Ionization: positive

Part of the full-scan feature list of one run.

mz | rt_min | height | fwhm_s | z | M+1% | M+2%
322.296 | 12.04 | 3.0e1 | 3 | - | - | -
163.993 | 12.04 | 7.1e0 | 3 | - | - | -
498.403 | 12.05 | 3.1e1 | 6 | - | - | -
469.400 | 12.05 | 1.4e1 | 4 | - | - | -
144.983 | 12.06 | 1.2e1 | 3 | - | - | -
291.254 | 12.07 | 3.8e1 | 6 | - | - | -
352.303 | 12.07 | 2.8e1 | 6 | - | - | -
156.991 | 12.07 | 1.2e1 | 6 | - | - | -
298.354 | 12.07 | 1.1e1 | 3 | - | - | -
111.981 | 12.07 | 1.1e1 | 3 | - | - | -
367.323 | 12.08 | 2.4e1 | 6 | - | - | -
322.289 | 12.08 | 2.2e1 | 4 | - | - | -
110.522 | 12.08 | 7.1e0 | 5 | - | - | -
223.985 | 12.09 | 1.5e1 | 6 | - | - | -
125.969 | 12.10 | 9.5e0 | 4 | - | - | -
128.951 | 12.12 | 2.4e1 | 10 | - | - | -
327.257 | 12.12 | 1.2e1 | 5 | - | - | -
112.517 | 12.13 | 2.5e1 | 13 | - | - | -
113.965 | 12.14 | 4.1e1 | 36 | - | - | -
143.958 | 12.14 | 3.4e1 | 6 | - | - | -
371.280 | 12.14 | 2.5e1 | 7 | - | - | -
337.258 | 12.14 | 7.1e0 | 5 | - | - | -
130.010 | 12.15 | 1.1e1 | 6 | - | - | -
277.180 | 12.18 | 4.9e1 | 3 | - | - | -
130.968 | 12.18 | 1.8e1 | 4 | - | - | -
262.146 | 12.19 | 1.8e1 | 5 | - | - | -
498.350 | 12.19 | 4.9e1 | 5 | - | - | -
484.381 | 12.19 | 9.1e0 | 6 | - | - | -
163.983 | 12.19 | 9.1e0 | 4 | - | - | -
113.016 | 12.20 | 2.2e1 | 44 | - | - | -
327.247 | 12.20 | 1.3e1 | 4 | - | - | -
137.960 | 12.20 | 8.1e0 | 3 | - | - | -
153.988 | 12.21 | 1.2e1 | 3 | - | - | -
480.298 | 12.23 | 1.0e1 | 4 | - | - | -
101.011 | 12.23 | 9.1e0 | 6 | - | - | -
130.004 | 12.24 | 8.1e0 | 4 | - | - | -
337.267 | 12.24 | 6.1e0 | 5 | - | - | -
493.301 | 12.25 | 7.1e0 | 4 | - | - | -
371.285 | 12.26 | 1.9e1 | 6 | - | - | -
145.950 | 12.26 | 1.6e1 | 6 | - | - | -
184.987 | 12.27 | 3.7e1 | 4 | - | - | -
165.987 | 12.27 | 2.0e1 | 7 | - | - | -
169.974 | 12.27 | 1.0e1 | 5 | - | - | -
143.964 | 12.28 | 3.3e1 | 5 | - | - | -
100.012 | 12.28 | 1.6e1 | 5 | - | - | -
101.504 | 12.28 | 8.1e0 | 4 | - | - | -
102.011 | 12.28 | 6.1e0 | 3 | - | - | -
130.973 | 12.29 | 1.5e1 | 6 | - | - | -
140.996 | 12.30 | 2.8e1 | 10 | - | - | -
142.994 | 12.30 | 8.1e0 | 4 | - | - | -
100.959 | 12.30 | 6.1e0 | 4 | - | - | -
163.986 | 12.30 | 8.1e0 | 3 | - | - | -
112.519 | 12.34 | 2.2e1 | 8 | - | - | -
110.019 | 12.35 | 3.7e1 | 25 | - | - | -
284.910 | 12.35 | 7.1e0 | 4 | - | - | -
115.966 | 12.35 | 3.1e1 | 11 | - | - | -
108.960 | 12.35 | 6.1e0 | 4 | - | - | -
178.996 | 12.38 | 1.3e1 | 6 | - | - | -
184.990 | 12.39 | 4.1e1 | 6 | - | - | -
335.264 | 12.39 | 2.5e1 | 5 | - | - | -
241.882 | 12.39 | 2.2e1 | 4 | - | - | -
124.962 | 12.39 | 8.1e0 | 6 | - | - | -
101.006 | 12.40 | 6.1e0 | 8 | - | - | -
165.987 | 12.41 | 2.2e1 | 9 | - | - | -
130.968 | 12.41 | 1.5e1 | 4 | - | - | -
141.988 | 12.41 | 2.2e1 | 3 | - | - | -
102.093 | 12.41 | 6.1e0 | 4 | - | - | -
144.985 | 12.42 | 1.3e1 | 5 | - | - | -
117.962 | 12.42 | 1.2e1 | 4 | - | - | -
112.517 | 12.45 | 2.3e1 | 3 | - | - | -
101.010 | 12.45 | 9.8e0 | 4 | - | - | -
143.960 | 12.46 | 3.3e1 | 3 | - | - | -
145.952 | 12.46 | 1.5e1 | 6 | - | - | -
165.983 | 12.46 | 1.3e1 | 3 | - | - | -
101.505 | 12.46 | 1.0e1 | 7 | - | - | -
186.964 | 12.48 | 3.3e1 | 11 | - | - | -
137.969 | 12.48 | 1.8e1 | 4 | - | - | -
140.960 | 12.48 | 1.3e1 | 4 | - | - | -
480.315 | 12.49 | 3.1e1 | 4 | - | - | -
127.970 | 12.49 | 6.1e0 | 5 | - | - | -
140.997 | 12.50 | 2.9e1 | 13 | - | - | -
102.507 | 12.50 | 7.1e0 | 5 | - | - | -
110.521 | 12.50 | 7.1e0 | 4 | - | - | -
184.985 | 12.51 | 4.6e1 | 6 | - | - | -
159.967 | 12.51 | 1.0e1 | 6 | - | - | -
433.243 | 12.51 | 9.1e0 | 6 | - | - | -
186.000 | 12.51 | 6.1e0 | 3 | - | - | -
101.069 | 12.52 | 1.8e1 | 7 | - | - | -
130.966 | 12.52 | 1.3e1 | 5 | - | - | -
144.973 | 12.52 | 1.1e1 | 5 | - | - | -
143.960 | 12.54 | 3.4e1 | 5 | - | - | -
124.953 | 12.54 | 8.1e0 | 7 | - | - | -
110.515 | 12.55 | 9.0e0 | 4 | - | - | -
142.995 | 12.56 | 1.3e1 | 6 | - | - | -
556.439 | 12.57 | 1.5e1 | 3 | - | - | -
141.985 | 12.57 | 3.0e1 | 11 | - | - | -
128.952 | 12.57 | 2.1e1 | 17 | - | - | -
245.878 | 12.57 | 8.1e0 | 5 | - | - | -
158.003 | 12.59 | 2.1e1 | 9 | - | - | -
243.884 | 12.59 | 1.4e1 | 3 | - | - | -
101.506 | 12.59 | 1.1e1 | 7 | - | - | -
114.016 | 12.59 | 8.1e0 | 11 | - | - | -
141.958 | 12.60 | 3.7e1 | 7 | - | - | -
512.412 | 12.60 | 2.2e1 | 6 | - | - | -
130.965 | 12.60 | 2.0e1 | 5 | - | - | -
517.351 | 12.60 | 1.3e1 | 5 | - | - | -
156.986 | 12.60 | 1.2e1 | 7 | - | - | -
149.024 | 12.61 | 3.9e1 | 4 | - | - | -
110.019 | 12.61 | 3.6e1 | 29 | - | - | -
140.993 | 12.63 | 2.7e1 | 4 | - | - | -
143.964 | 12.64 | 3.8e1 | 3 | - | - | -
101.008 | 12.64 | 8.1e0 | 7 | - | - | -
100.960 | 12.64 | 7.8e0 | 6 | - | - | -
512.422 | 12.65 | 1.4e1 | 3 | - | - | -
138.981 | 12.65 | 1.2e1 | 5 | - | - | -
169.981 | 12.66 | 8.1e0 | 7 | - | - | -
473.341 | 12.67 | 1.7e1 | 9 | - | - | -
159.969 | 12.67 | 1.2e1 | 4 | - | - | -
286.900 | 12.67 | 8.1e0 | 5 | - | - | -
165.984 | 12.68 | 1.8e1 | 3 | - | - | -
184.990 | 12.68 | 4.0e1 | 4 | - | - | -
140.997 | 12.68 | 3.4e1 | 15 | - | - | -
482.403 | 12.68 | 6.1e0 | 6 | - | - | -
496.418 | 12.69 | 7.1e0 | 6 | - | - | -
145.954 | 12.70 | 2.1e1 | 4 | - | - | -
451.360 | 12.70 | 1.1e1 | 5 | - | - | -
241.891 | 12.72 | 2.0e1 | 6 | - | - | -
474.339 | 12.72 | 6.1e0 | 6 | - | - | -
169.985 | 12.73 | 6.1e0 | 4 | - | - | -
141.954 | 12.74 | 2.7e1 | 4 | - | - | -
117.964 | 12.74 | 1.1e1 | 3 | - | - | -
223.990 | 12.75 | 2.0e1 | 4 | - | - | -
137.970 | 12.75 | 1.7e1 | 5 | - | - | -
588.361 | 12.75 | 8.1e0 | 2 | - | - | -
282.913 | 12.75 | 7.1e0 | 4 | - | - | -
143.959 | 12.76 | 3.9e1 | 5 | - | - | -
124.955 | 12.76 | 6.1e0 | 3 | - | - | -
429.315 | 12.78 | 3.2e1 | 3 | - | - | -
306.898 | 12.78 | 8.1e0 | 4 | - | - | -
130.967 | 12.79 | 2.3e1 | 8 | - | - | -
110.016 | 12.80 | 3.4e1 | 4 | - | - | -
101.507 | 12.80 | 1.1e1 | 2 | - | - | -
186.966 | 12.81 | 4.1e1 | 4 | - | - | -
113.015 | 12.81 | 2.6e1 | 21 | - | - | -
158.962 | 12.82 | 4.3e1 | 5 | - | - | -
130.005 | 12.82 | 8.4e0 | 7 | - | - | -
113.519 | 12.82 | 6.1e0 | 5 | - | - | -
130.013 | 12.83 | 1.1e1 | 5 | - | - | -
144.983 | 12.83 | 9.2e0 | 8 | - | - | -
182.195 | 12.84 | 6.1e0 | 6 | - | - | -
243.889 | 12.85 | 2.2e1 | 7 | - | - | -
128.950 | 12.85 | 1.7e1 | 19 | - | - | -
109.522 | 12.85 | 8.1e0 | 3 | - | - | -
408.366 | 12.86 | 1.3e1 | 3 | - | - | -
110.518 | 12.86 | 1.1e1 | 4 | - | - | -
274.893 | 12.86 | 6.1e0 | 4 | - | - | -
124.960 | 12.87 | 9.1e0 | 6 | - | - | -
258.904 | 12.88 | 1.1e1 | 5 | - | - | -
112.963 | 12.88 | 1.1e1 | 5 | - | - | -
113.018 | 12.89 | 2.5e1 | 7 | - | - | -
363.311 | 12.89 | 1.6e1 | 6 | - | - | -
158.007 | 12.89 | 1.3e1 | 3 | - | - | -
313.911 | 12.89 | 1.0e1 | 3 | - | - | -
102.507 | 12.90 | 7.1e0 | 4 | - | - | -
509.278 | 12.92 | 2.9e1 | 5 | - | - | -
112.517 | 12.93 | 3.2e1 | 36 | - | - | -
165.988 | 12.93 | 2.2e1 | 22 | - | - | -
256.908 | 12.93 | 7.1e0 | 4 | - | - | -
184.988 | 12.94 | 5.2e1 | 11 | - | - | -
182.968 | 12.95 | 3.8e1 | 4 | - | - | -
137.964 | 12.95 | 1.7e1 | 2 | - | - | -
101.070 | 12.95 | 1.5e1 | 22 | - | - | -
115.966 | 12.96 | 2.9e1 | 27 | - | - | -
385.296 | 12.96 | 2.4e1 | 5 | - | - | -
408.363 | 12.96 | 1.6e1 | 7 | - | - | -
144.985 | 12.96 | 1.0e1 | 5 | - | - | -
149.026 | 12.96 | 8.1e0 | 7 | - | - | -
241.882 | 12.97 | 2.2e1 | 3 | - | - | -
178.990 | 12.97 | 9.2e0 | 4 | - | - | -
101.009 | 12.97 | 8.1e0 | 6 | - | - | -
184.984 | 12.98 | 4.8e1 | 5 | - | - | -
186.974 | 12.98 | 4.2e1 | 7 | - | - | -
394.352 | 12.98 | 1.0e1 | 4 | - | - | -
100.012 | 12.99 | 1.5e1 | 13 | - | - | -
313.903 | 12.99 | 1.4e1 | 5 | - | - | -
223.989 | 13.00 | 1.7e1 | 4 | - | - | -
125.970 | 13.00 | 1.4e1 | 6 | - | - | -
153.963 | 13.00 | 8.9e0 | 3 | - | - | -
546.314 | 13.01 | 2.2e1 | 4 | - | - | -
137.968 | 13.01 | 1.4e1 | 7 | - | - | -
117.963 | 13.01 | 1.5e1 | 4 | - | - | -
101.074 | 13.01 | 1.2e1 | 6 | - | - | -
130.970 | 13.01 | 1.2e1 | 5 | - | - | -
101.508 | 13.01 | 1.1e1 | 6 | - | - | -
855.488 | 13.01 | 7.7e0 | 3 | - | - | -
185.988 | 13.01 | 7.1e0 | 7 | - | - | -
890.530 | 13.02 | 3.0e1 | 2 | - | - | -
660.369 | 13.02 | 2.1e1 | 4 | - | - | -
873.509 | 13.03 | 4.4e1 | 6 | 1 | 53 | -
659.356 | 13.03 | 3.4e1 | 5 | - | - | -
712.469 | 13.03 | 2.2e1 | 4 | - | - | -
588.366 | 13.03 | 1.7e1 | 4 | - | - | -
693.449 | 13.03 | 1.7e1 | 5 | - | - | -
897.483 | 13.03 | 1.0e1 | 3 | - | - | -
102.128 | 13.03 | 7.1e0 | 6 | - | - | -
140.999 | 13.04 | 3.4e1 | 9 | - | - | -
182.970 | 13.05 | 3.1e1 | 4 | - | - | -
113.965 | 13.06 | 3.6e1 | 23 | - | - | -
241.882 | 13.06 | 2.2e1 | 4 | - | - | -
145.957 | 13.06 | 2.2e1 | 7 | - | - | -
117.955 | 13.06 | 1.2e1 | 6 | - | - | -
113.514 | 13.06 | 6.4e0 | 4 | - | - | -
319.291 | 13.06 | 6.1e0 | 3 | - | - | -
130.014 | 13.07 | 8.1e0 | 5 | - | - | -
140.995 | 13.09 | 3.6e1 | 6 | - | - | -
184.987 | 13.10 | 5.4e1 | 17 | - | - | -
110.017 | 13.11 | 2.4e1 | 7 | - | - | -
113.014 | 13.12 | 2.8e1 | 14 | - | - | -
385.295 | 13.12 | 1.6e1 | 9 | - | - | -
158.001 | 13.12 | 1.6e1 | 6 | - | - | -
614.464 | 13.12 | 7.1e0 | 4 | - | - | -
895.493 | 13.12 | 3.0e1 | 4 | - | - | -
890.532 | 13.12 | 2.6e1 | 3 | - | - | -
466.221 | 13.12 | 2.5e1 | 5 | 1 | 36 | -
157.000 | 13.12 | 7.8e0 | 3 | - | - | -
711.458 | 13.13 | 5.2e1 | 5 | 1 | 39 | -
465.716 | 13.13 | 2.5e1 | 5 | - | - | -
241.887 | 13.14 | 3.5e1 | 9 | - | - | -
693.463 | 13.14 | 2.1e1 | 5 | - | - | -
144.983 | 13.14 | 1.4e1 | 8 | - | - | -
335.261 | 13.14 | 1.3e1 | 3 | - | - | -
100.014 | 13.16 | 1.7e1 | 8 | - | - | -
284.911 | 13.16 | 1.6e1 | 8 | - | - | -
145.954 | 13.17 | 1.6e1 | 4 | - | - | -
128.958 | 13.18 | 1.3e1 | 3 | - | - | -
130.967 | 13.18 | 9.6e0 | 4 | - | - | -
158.969 | 13.20 | 3.6e1 | 2 | - | - | -
115.967 | 13.20 | 3.3e1 | 22 | - | - | -
143.963 | 13.21 | 5.0e1 | 19 | - | - | -
110.019 | 13.23 | 3.5e1 | 52 | - | - | -
223.986 | 13.23 | 2.7e1 | 19 | - | - | -
101.065 | 13.23 | 7.6e0 | 4 | - | - | -
149.985 | 13.23 | 7.1e0 | 8 | - | - | -
140.998 | 13.24 | 4.0e1 | 20 | - | - | -
113.014 | 13.24 | 2.8e1 | 7 | - | - | -
101.506 | 13.24 | 9.4e0 | 2 | - | - | -
185.986 | 13.24 | 8.1e0 | 4 | - | - | -
102.132 | 13.24 | 6.1e0 | 5 | - | - | -
186.980 | 13.25 | 3.3e1 | 10 | - | - | -
142.995 | 13.25 | 1.6e1 | 9 | - | - | -
159.971 | 13.25 | 8.1e0 | 5 | - | - | -
256.916 | 13.26 | 1.1e1 | 5 | - | - | -
149.020 | 13.28 | 9.1e0 | 6 | - | - | -
258.905 | 13.28 | 8.1e0 | 4 | - | - | -
138.979 | 13.29 | 1.0e1 | 7 | - | - | -
128.952 | 13.30 | 1.3e1 | 7 | - | - | -
101.010 | 13.31 | 8.1e0 | 3 | - | - | -
130.007 | 13.31 | 7.1e0 | 8 | - | - | -
243.884 | 13.34 | 2.1e1 | 3 | - | - | -
137.964 | 13.34 | 1.4e1 | 3 | - | - | -
100.956 | 13.34 | 7.1e0 | 14 | - | - | -
140.994 | 13.34 | 3.9e1 | 4 | - | - | -
158.961 | 13.34 | 2.6e1 | 4 | - | - | -
165.989 | 13.34 | 1.8e1 | 5 | - | - | -
366.361 | 13.34 | 1.3e1 | 3 | - | - | -
143.959 | 13.35 | 4.1e1 | 4 | - | - | -
158.965 | 13.36 | 3.4e1 | 9 | - | - | -
241.885 | 13.39 | 3.1e1 | 16 | - | - | -
137.965 | 13.40 | 1.4e1 | 2 | - | - | -
141.981 | 13.43 | 4.6e1 | 5 | - | - | -
113.966 | 13.44 | 3.2e1 | 18 | - | - | -
114.010 | 13.44 | 1.0e1 | 2 | - | - | -
336.300 | 13.44 | 7.1e0 | 6 | - | - | -
417.261 | 13.44 | 6.7e0 | 3 | - | - | -
101.072 | 13.45 | 1.2e1 | 4 | - | - | -
101.013 | 13.45 | 9.1e0 | 4 | - | - | -
125.971 | 13.45 | 8.6e0 | 6 | - | - | -
102.125 | 13.45 | 7.1e0 | 4 | - | - | -
182.965 | 13.45 | 3.9e1 | 5 | - | - | -
144.984 | 13.45 | 1.4e1 | 6 | - | - | -
337.277 | 13.46 | 2.1e1 | 7 | - | - | -
100.009 | 13.46 | 1.8e1 | 8 | - | - | -
145.954 | 13.47 | 1.6e1 | 9 | - | - | -
140.992 | 13.48 | 3.9e1 | 5 | - | - | -
114.018 | 13.49 | 7.1e0 | 3 | - | - | -
394.343 | 13.49 | 6.1e0 | 4 | - | - | -
417.234 | 13.50 | 7.1e0 | 3 | - | - | -
101.009 | 13.51 | 9.1e0 | 4 | - | - | -
492.274 | 13.51 | 8.3e0 | 3 | - | - | -
161.970 | 13.51 | 8.1e0 | 4 | - | - | -
124.958 | 13.51 | 7.1e0 | 5 | - | - | -
182.958 | 13.52 | 3.1e1 | 5 | - | - | -
165.991 | 13.52 | 2.1e1 | 3 | - | - | -
509.285 | 13.52 | 2.0e1 | 4 | - | - | -
141.985 | 13.53 | 3.5e1 | 4 | - | - | -
115.965 | 13.53 | 3.4e1 | 7 | - | - | -
526.438 | 13.53 | 1.8e1 | 5 | - | - | -
284.907 | 13.53 | 1.4e1 | 6 | - | - | -
313.893 | 13.53 | 1.1e1 | 5 | - | - | -
195.994 | 13.53 | 6.1e0 | 5 | - | - | -
223.987 | 13.55 | 2.5e1 | 6 | - | - | -
531.273 | 13.55 | 7.1e0 | 5 | - | - | -
101.072 | 13.56 | 1.7e1 | 8 | - | - | -
965.540 | 13.56 | 1.6e1 | 4 | - | - | -
158.007 | 13.56 | 1.0e1 | 5 | - | - | -
101.006 | 13.56 | 8.1e0 | 5 | - | - | -
111.981 | 13.56 | 7.5e0 | 4 | - | - | -
483.268 | 13.57 | 3.8e1 | 5 | - | - | -
158.964 | 13.57 | 3.6e1 | 9 | - | - | -
491.274 | 13.57 | 2.2e1 | 4 | - | - | -
506.264 | 13.57 | 1.7e1 | 5 | - | - | -
466.258 | 13.58 | 3.3e1 | 3 | - | - | -
537.178 | 13.59 | 2.3e1 | 7 | 1 | 48 | -
363.317 | 13.60 | 7.0e0 | 6 | - | - | -
115.967 | 13.61 | 3.3e1 | 6 | - | - | -
245.876 | 13.61 | 1.6e1 | 4 | - | - | -
466.268 | 13.62 | 2.8e1 | 7 | - | - | -
101.067 | 13.62 | 1.3e1 | 7 | - | - | -
141.988 | 13.65 | 3.0e1 | 4 | - | - | -
117.960 | 13.65 | 1.5e1 | 7 | - | - | -
165.985 | 13.66 | 2.1e1 | 6 | - | - | -
578.190 | 13.66 | 6.1e0 | 3 | - | - | -
313.915 | 13.67 | 1.1e1 | 4 | - | - | -
304.976 | 13.69 | 6.6e0 | 4 | - | - | -
340.358 | 13.70 | 1.8e1 | 4 | - | - | -
878.637 | 13.70 | 1.1e1 | 4 | - | - | -
138.977 | 13.71 | 1.4e1 | 7 | - | - | -
482.410 | 13.71 | 6.2e0 | 5 | - | - | -
223.995 | 13.72 | 2.2e1 | 6 | - | - | -
156.993 | 13.72 | 1.7e1 | 5 | - | - | -
101.506 | 13.72 | 1.3e1 | 6 | - | - | -
633.422 | 13.72 | 9.1e0 | 5 | - | - | -
878.624 | 13.72 | 8.4e0 | 3 | - | - | -
465.267 | 13.73 | 1.7e1 | 4 | - | - | -
145.952 | 13.74 | 2.0e1 | 4 | - | - | -
108.964 | 13.74 | 8.1e0 | 3 | - | - | -
246.880 | 13.74 | 6.1e0 | 5 | - | - | -
154.971 | 13.75 | 1.4e1 | 5 | - | - | -
167.984 | 13.75 | 9.1e0 | 4 | - | - | -
128.952 | 13.76 | 9.1e0 | 7 | - | - | -
102.508 | 13.76 | 6.1e0 | 6 | - | - | -
417.262 | 13.76 | 6.1e0 | 4 | - | - | -
113.016 | 13.77 | 4.7e1 | 21 | - | - | -
140.996 | 13.77 | 3.8e1 | 13 | - | - | -
178.989 | 13.77 | 1.0e1 | 4 | - | - | -
100.010 | 13.78 | 2.0e1 | 10 | - | - | -
165.986 | 13.78 | 1.9e1 | 3 | - | - | -
117.961 | 13.78 | 1.6e1 | 3 | - | - | -
101.012 | 13.78 | 9.1e0 | 8 | - | - | -
818.629 | 13.78 | 6.7e0 | 4 | - | - | -
114.015 | 13.78 | 1.2e1 | 12 | - | - | -
336.318 | 13.79 | 1.9e1 | 3 | - | - | -
284.914 | 13.79 | 1.9e1 | 8 | - | - | -
101.074 | 13.79 | 1.6e1 | 11 | - | - | -
512.432 | 13.79 | 1.0e1 | 4 | - | - | -
141.988 | 13.80 | 3.2e1 | 4 | - | - | -
443.342 | 13.80 | 1.3e1 | 5 | - | - | -
125.969 | 13.80 | 1.2e1 | 8 | - | - | -
100.957 | 13.80 | 7.6e0 | 3 | - | - | -
143.963 | 13.81 | 4.9e1 | 10 | - | - | -
113.966 | 13.81 | 3.1e1 | 20 | - | - | -
158.964 | 13.81 | 3.0e1 | 7 | - | - | -
224.996 | 13.81 | 1.0e1 | 5 | - | - | -
622.631 | 13.81 | 6.1e0 | 4 | - | - | -
633.402 | 13.82 | 9.1e0 | 5 | - | - | -
102.130 | 13.82 | 8.5e0 | 5 | - | - | -
746.551 | 13.83 | 1.2e1 | 5 | - | - | -
751.500 | 13.83 | 1.1e1 | 4 | - | - | -
100.013 | 13.83 | 2.3e1 | 12 | - | - | -
137.963 | 13.83 | 1.7e1 | 8 | - | - | -
545.411 | 13.83 | 9.1e0 | 6 | - | - | -
487.355 | 13.83 | 6.1e0 | 4 | - | - | -
154.973 | 13.84 | 2.2e1 | 3 | - | - | -
156.996 | 13.84 | 1.2e1 | 6 | - | - | -
149.021 | 13.84 | 6.1e0 | 4 | - | - | -
223.990 | 13.85 | 3.3e1 | 8 | - | - | -
452.397 | 13.85 | 1.4e1 | 9 | - | - | -
188.981 | 13.85 | 9.1e0 | 5 | - | - | -
101.071 | 13.86 | 1.6e1 | 4 | - | - | -
101.511 | 13.86 | 1.0e1 | 5 | - | - | -
424.374 | 13.87 | 9.1e0 | 9 | - | - | -
140.998 | 13.88 | 4.8e1 | 5 | - | - | -
429.310 | 13.88 | 1.9e1 | 5 | - | - | -
101.007 | 13.88 | 1.3e1 | 4 | - | - | -
145.956 | 13.89 | 2.9e1 | 3 | - | - | -
702.529 | 13.89 | 1.5e1 | 6 | - | - | -
183.966 | 13.89 | 1.1e1 | 6 | - | - | -
291.897 | 13.89 | 1.0e1 | 5 | - | - | -
364.335 | 13.89 | 7.8e0 | 8 | - | - | -
115.966 | 13.89 | 3.0e1 | 7 | - | - | -
340.356 | 13.89 | 1.5e1 | 3 | - | - | -
117.964 | 13.89 | 9.1e0 | 3 | - | - | -
142.992 | 13.90 | 2.0e1 | 3 | - | - | -
526.414 | 13.90 | 6.2e0 | 3 | - | - | -
182.963 | 13.91 | 4.3e1 | 7 | - | - | -
466.422 | 13.91 | 1.0e1 | 6 | - | - | -
401.296 | 13.91 | 8.9e0 | 2 | - | - | -
102.126 | 13.91 | 6.3e0 | 5 | - | - | -
138.971 | 13.92 | 8.7e0 | 4 | - | - | -
284.912 | 13.93 | 1.9e1 | 5 | - | - | -
